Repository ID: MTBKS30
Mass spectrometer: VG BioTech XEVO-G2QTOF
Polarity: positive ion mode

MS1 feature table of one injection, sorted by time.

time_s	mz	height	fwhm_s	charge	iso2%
468	265.155	2.0e2	1	-	-
468	274.600	1.3e2	5	-	-
468	151.038	1.3e2	2	-	-
469	525.218	2.1e2	2	-	-
469	199.168	1.9e2	2	-	-
469	186.956	1.4e2	6	-	-
469	113.018	2.0e2	6	-	-
469	269.213	1.8e2	4	-	-
470	188.958	1.6e2	9	-	-
470	156.988	1.2e2	3	-	-
470	184.983	2.4e2	3	-	-
470	130.049	1.5e2	2	-	-
470	121.062	1.4e2	2	-	-
471	140.994	1.7e2	3	-	-
471	111.518	1.4e2	4	-	-
471	148.061	1.9e2	2	-	-
471	158.002	1.6e2	5	-	-
471	251.200	1.5e2	3	-	-
471	182.961	1.2e2	1	-	-
471	532.329	3.0e2	5	-	-
471	423.285	1.5e2	1	-	-
472	149.930	1.6e2	3	-	-
472	608.282	1.5e2	6	-	-
472	186.979	1.5e2	8	-	-
472	470.268	1.2e2	9	-	-
472	139.987	2.8e2	2	-	-
472	435.243	2.2e2	3	-	-
472	153.127	1.3e2	2	-	-
472	102.034	1.2e2	12	-	-
472	91.505	1.2e2	6	-	-
473	415.226	4.9e2	4	-	-
473	266.629	2.2e2	8	-	-
473	141.986	1.3e2	2	-	-
473	525.228	6.4e2	5	1	-
473	416.237	2.0e2	4	-	-
474	283.605	3.3e2	5	-	-
474	110.020	2.9e2	6	-	-
474	295.204	1.8e2	10	-	-
474	199.169	1.7e2	8	-	-
474	195.995	1.6e2	12	-	-
